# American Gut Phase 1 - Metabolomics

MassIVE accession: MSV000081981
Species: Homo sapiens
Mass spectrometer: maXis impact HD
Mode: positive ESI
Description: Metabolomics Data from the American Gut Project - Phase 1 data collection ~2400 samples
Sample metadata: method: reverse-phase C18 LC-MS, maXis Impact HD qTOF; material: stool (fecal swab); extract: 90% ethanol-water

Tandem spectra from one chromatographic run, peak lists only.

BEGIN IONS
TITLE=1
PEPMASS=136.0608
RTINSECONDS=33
100.028 23
108.043 44
110.037 38
113.035 139
115.958 47
119.019 28
119.035 59
122.042 48
136.061 999
END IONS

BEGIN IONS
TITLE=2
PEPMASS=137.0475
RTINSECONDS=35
94.042 29
119.038 105
120.045 56
126.047 90
127.046 87
137.045 999
END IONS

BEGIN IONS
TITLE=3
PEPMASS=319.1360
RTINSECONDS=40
126.093 81
128.962 78
144.095 72
157.134 84
201.125 87
244.924 87
266.150 69
317.111 72
317.163 104
319.134 999
END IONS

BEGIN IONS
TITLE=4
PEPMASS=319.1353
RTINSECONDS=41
116.076 69
171.070 57
175.144 52
199.110 52
216.893 82
228.108 69
246.010 134
292.997 67
317.385 114
319.133 999
END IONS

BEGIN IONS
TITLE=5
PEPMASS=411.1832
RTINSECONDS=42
117.059 74
166.080 144
241.903 110
243.090 77
262.978 77
324.093 123
363.922 58
371.356 58
392.974 64
411.181 999
END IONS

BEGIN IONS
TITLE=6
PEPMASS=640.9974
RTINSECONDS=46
207.994 485
263.009 328
314.971 357
344.877 342
431.787 371
459.803 357
602.025 999
617.885 342
637.110 328
641.003 842
END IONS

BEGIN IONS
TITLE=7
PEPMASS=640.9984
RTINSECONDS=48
229.914 301
245.942 277
309.206 301
379.453 277
436.350 337
447.975 385
448.122 313
522.010 265
583.862 289
602.019 999
END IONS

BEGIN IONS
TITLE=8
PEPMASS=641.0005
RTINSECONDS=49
179.013 262
221.023 222
289.044 222
327.132 254
338.021 380
448.827 262
489.119 436
505.372 230
602.014 999
620.294 373
END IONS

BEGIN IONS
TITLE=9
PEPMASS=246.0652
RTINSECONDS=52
101.078 510
113.068 893
128.056 425
166.082 999
175.003 595
186.990 595
213.041 446
229.110 999
230.114 361
END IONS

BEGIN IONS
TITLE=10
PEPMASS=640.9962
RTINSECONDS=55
278.917 651
307.955 651
401.787 581
453.012 581
525.354 627
535.879 558
562.047 627
601.995 999
603.038 558
623.222 651
END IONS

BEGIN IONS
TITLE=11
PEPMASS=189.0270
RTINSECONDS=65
86.098 69
115.007 72
126.968 103
131.968 121
132.101 62
143.116 217
150.998 110
171.118 90
181.040 83
189.029 999
END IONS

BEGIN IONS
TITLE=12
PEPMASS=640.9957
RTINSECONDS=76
122.004 322
312.066 278
332.955 278
462.084 311
479.985 333
500.008 344
541.982 289
602.022 999
631.490 366
640.999 721
END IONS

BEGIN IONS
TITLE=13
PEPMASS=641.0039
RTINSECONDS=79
80.950 475
164.958 426
417.138 590
430.259 753
436.320 541
541.950 459
542.900 590
583.029 753
602.020 999
639.343 655
END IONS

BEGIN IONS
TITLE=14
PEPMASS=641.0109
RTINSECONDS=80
307.955 402
349.953 311
400.996 324
443.925 571
477.990 311
518.008 804
526.532 454
582.044 480
602.023 999
641.004 960
END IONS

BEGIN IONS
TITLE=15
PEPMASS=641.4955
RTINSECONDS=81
246.918 652
304.994 305
349.004 305
407.066 410
432.897 305
445.774 389
459.118 315
597.977 337
602.019 999
632.276 315
END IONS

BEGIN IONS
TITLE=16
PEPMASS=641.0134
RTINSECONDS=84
199.875 878
252.936 848
270.001 696
270.930 636
381.835 666
435.977 636
471.977 757
483.462 757
521.902 696
621.951 999
END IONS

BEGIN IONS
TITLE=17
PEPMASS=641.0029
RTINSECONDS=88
125.993 166
331.952 195
336.949 310
380.967 178
393.926 218
441.035 178
559.938 212
577.509 144
602.018 339
641.011 999
END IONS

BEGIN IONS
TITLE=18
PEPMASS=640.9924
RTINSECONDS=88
248.914 153
250.078 200
287.944 313
460.993 153
542.009 180
585.040 166
602.019 420
603.029 226
637.905 206
640.999 999
END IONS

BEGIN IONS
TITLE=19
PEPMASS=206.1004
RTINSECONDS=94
115.056 70
117.071 42
118.066 88
132.079 146
143.073 28
144.079 141
146.058 331
170.058 96
188.070 999
201.013 29
END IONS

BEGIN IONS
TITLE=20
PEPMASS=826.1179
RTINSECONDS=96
188.070 292
205.095 103
206.103 100
244.925 96
265.948 96
539.995 164
558.010 122
582.216 100
622.031 999
623.037 173
END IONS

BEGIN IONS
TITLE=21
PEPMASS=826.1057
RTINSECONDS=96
147.063 80
188.070 349
205.098 128
274.188 89
311.966 74
433.449 93
477.985 85
603.375 76
622.028 999
623.035 74
END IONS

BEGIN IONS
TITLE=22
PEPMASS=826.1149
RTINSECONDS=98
188.067 126
189.071 57
205.097 123
206.098 78
415.969 62
477.982 69
622.028 999
623.027 111
624.024 52
793.920 59
END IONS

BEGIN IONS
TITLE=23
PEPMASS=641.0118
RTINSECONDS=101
250.962 641
364.949 447
431.187 522
444.975 403
453.990 447
461.131 418
519.977 537
539.527 686
602.022 522
641.013 999
END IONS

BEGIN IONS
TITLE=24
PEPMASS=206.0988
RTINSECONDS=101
115.053 41
118.064 48
132.081 110
144.078 178
146.059 415
147.066 52
170.052 27
185.025 32
188.070 999
189.075 118
END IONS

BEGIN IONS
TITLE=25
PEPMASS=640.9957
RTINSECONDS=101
183.054 355
205.041 342
275.960 368
393.972 381
432.004 368
538.022 421
543.487 486
559.322 394
602.023 999
641.004 880
END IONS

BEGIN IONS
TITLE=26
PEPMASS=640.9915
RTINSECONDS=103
195.015 455
315.076 354
348.993 392
355.959 341
437.992 379
562.009 734
602.001 519
627.286 417
639.233 367
640.995 999
END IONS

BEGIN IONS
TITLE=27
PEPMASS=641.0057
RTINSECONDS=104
219.939 349
244.927 361
268.941 470
315.067 409
394.945 373
479.987 397
540.993 337
556.193 505
602.024 999
641.003 819
END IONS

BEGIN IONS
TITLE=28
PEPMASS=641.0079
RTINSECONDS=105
301.029 612
310.992 652
388.989 530
448.949 530
522.705 510
562.004 693
583.019 775
602.025 999
603.025 571
609.944 652
END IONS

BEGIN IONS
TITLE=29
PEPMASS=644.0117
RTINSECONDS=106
246.926 51
336.907 37
451.226 44
538.004 36
572.517 36
602.015 83
641.010 196
641.501 46
642.009 44
644.011 999
END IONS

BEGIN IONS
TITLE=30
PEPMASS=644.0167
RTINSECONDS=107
202.975 36
249.965 35
329.928 36
331.951 35
602.025 149
627.683 34
636.089 35
641.005 160
641.500 121
644.013 999
END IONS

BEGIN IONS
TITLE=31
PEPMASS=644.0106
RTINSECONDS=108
377.934 44
395.969 46
448.488 54
530.128 44
562.000 51
601.973 47
602.026 111
641.009 119
641.505 96
644.008 999
END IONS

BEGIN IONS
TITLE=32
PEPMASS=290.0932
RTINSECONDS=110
133.033 129
177.043 106
186.072 91
195.065 99
206.880 106
231.081 239
269.029 87
273.090 95
283.056 95
290.093 999
END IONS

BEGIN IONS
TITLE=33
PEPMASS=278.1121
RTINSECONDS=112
84.961 267
97.038 233
162.032 310
205.087 293
216.081 233
231.117 319
254.914 241
255.871 241
260.912 233
276.113 999
END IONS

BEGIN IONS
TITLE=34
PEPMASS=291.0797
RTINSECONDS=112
195.050 20
221.072 23
231.085 36
265.095 30
288.873 24
289.090 999
289.174 37
END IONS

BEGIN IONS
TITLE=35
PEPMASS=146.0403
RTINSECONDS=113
84.966 155
86.973 189
89.006 169
91.024 142
117.041 250
128.946 135
133.038 601
133.977 230
135.048 290
146.038 999
END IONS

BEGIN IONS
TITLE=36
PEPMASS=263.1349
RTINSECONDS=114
86.095 22
113.051 22
172.098 24
193.065 24
238.872 22
261.131 999
END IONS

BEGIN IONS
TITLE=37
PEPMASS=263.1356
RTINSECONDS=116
150.059 39
239.884 33
245.086 20
261.087 23
261.132 999
263.135 365
END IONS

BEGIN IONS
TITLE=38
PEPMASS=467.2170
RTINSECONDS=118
136.071 72
171.981 66
186.085 66
226.984 75
298.104 72
308.135 72
345.202 81
447.503 81
463.003 66
467.213 999
END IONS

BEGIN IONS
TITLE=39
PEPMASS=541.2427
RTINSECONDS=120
126.056 92
138.051 103
211.097 106
232.934 103
254.079 92
426.175 96
451.925 110
498.497 113
539.339 113
541.244 999
END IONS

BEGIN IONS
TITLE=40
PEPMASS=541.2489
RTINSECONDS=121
155.076 63
243.029 72
261.106 89
369.356 68
381.138 68
388.121 65
408.004 58
436.495 68
464.472 97
541.248 999
END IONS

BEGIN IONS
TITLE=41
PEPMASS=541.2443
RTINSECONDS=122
132.088 70
230.039 64
254.958 54
260.161 52
269.878 58
295.989 58
381.159 100
498.810 80
525.821 50
541.249 999
END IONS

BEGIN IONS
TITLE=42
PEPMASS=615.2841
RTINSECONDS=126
145.096 92
188.983 97
225.925 86
229.922 78
277.038 108
287.951 139
297.124 94
350.065 92
549.112 117
615.290 999
END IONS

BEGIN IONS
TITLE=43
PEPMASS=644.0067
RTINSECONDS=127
213.005 107
233.086 92
263.957 86
323.130 86
417.968 113
602.020 290
607.930 113
620.946 89
641.009 144
644.008 999
END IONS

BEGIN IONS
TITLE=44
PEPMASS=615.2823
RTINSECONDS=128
195.016 46
329.963 71
351.964 57
472.079 53
482.513 43
503.064 71
507.124 45
539.997 56
602.577 50
615.281 999
END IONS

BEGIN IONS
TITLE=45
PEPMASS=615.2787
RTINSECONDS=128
229.925 49
321.159 79
341.155 49
353.077 58
364.384 58
398.981 61
405.010 70
475.549 54
488.677 60
615.283 999
END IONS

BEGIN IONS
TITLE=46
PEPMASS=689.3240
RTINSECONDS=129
84.080 66
143.070 71
225.930 69
326.035 80
578.286 115
622.033 97
622.524 69
623.762 75
648.069 71
689.320 999
END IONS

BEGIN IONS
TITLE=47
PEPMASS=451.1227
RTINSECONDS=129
111.044 119
195.080 122
217.046 116
222.001 116
245.997 146
283.107 126
300.073 129
371.179 116
449.200 999
451.124 676
END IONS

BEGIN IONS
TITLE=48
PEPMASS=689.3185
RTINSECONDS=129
195.041 103
247.971 119
353.846 116
360.764 163
366.111 132
401.997 119
535.085 110
657.992 110
667.074 116
689.324 999
END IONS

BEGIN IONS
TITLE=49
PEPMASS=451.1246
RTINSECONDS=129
116.069 98
195.076 265
223.067 167
241.136 132
277.097 95
331.167 126
371.931 113
390.055 158
449.193 438
451.123 999
END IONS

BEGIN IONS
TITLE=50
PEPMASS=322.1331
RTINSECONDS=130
116.071 90
161.006 74
182.080 68
207.116 109
219.000 74
246.925 82
253.040 87
269.877 74
320.139 999
322.138 321
END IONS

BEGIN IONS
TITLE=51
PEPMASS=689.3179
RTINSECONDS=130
131.000 157
165.010 101
351.221 110
372.947 92
386.364 113
500.000 125
512.167 107
641.502 104
655.402 122
689.323 999
END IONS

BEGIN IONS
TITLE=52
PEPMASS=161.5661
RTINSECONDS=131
99.002 126
113.036 455
119.002 136
122.041 126
126.043 336
128.045 105
137.013 143
138.974 160
139.052 829
148.058 999
END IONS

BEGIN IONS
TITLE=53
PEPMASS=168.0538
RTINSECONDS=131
84.960 172
91.021 81
125.988 79
126.044 392
133.057 74
135.050 239
143.997 172
151.044 103
155.048 134
168.054 999
END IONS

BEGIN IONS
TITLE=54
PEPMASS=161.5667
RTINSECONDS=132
100.022 83
113.035 101
119.002 238
126.045 520
135.047 83
138.044 122
139.052 999
145.016 124
148.056 862
150.057 78
END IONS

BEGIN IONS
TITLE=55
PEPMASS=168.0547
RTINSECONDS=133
84.960 50
116.967 26
126.042 60
135.048 42
137.049 26
138.050 25
139.053 115
142.038 45
148.058 150
168.054 999
END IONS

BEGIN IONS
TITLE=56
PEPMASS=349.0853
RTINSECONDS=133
151.028 73
159.033 106
177.046 83
193.012 84
203.061 86
207.058 80
291.073 133
293.069 100
310.138 72
349.085 999
END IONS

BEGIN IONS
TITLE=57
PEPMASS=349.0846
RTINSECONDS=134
116.964 67
132.099 45
177.043 99
195.054 65
221.070 178
251.078 99
263.051 49
265.090 66
265.126 51
349.084 999
END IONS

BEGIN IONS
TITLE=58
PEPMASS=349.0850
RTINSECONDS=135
163.030 56
179.001 99
201.164 60
205.094 56
221.069 191
226.116 64
229.133 86
256.094 58
347.174 171
349.084 999
END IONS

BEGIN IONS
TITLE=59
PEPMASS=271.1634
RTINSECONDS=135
87.046 77
154.082 55
171.113 79
175.093 85
216.156 58
234.905 69
245.065 53
251.884 82
269.199 61
271.166 999
END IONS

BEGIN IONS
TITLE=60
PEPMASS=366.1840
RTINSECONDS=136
129.070 116
172.900 116
199.139 95
229.164 119
311.090 119
313.149 104
323.061 95
339.090 110
347.167 999
364.150 110
END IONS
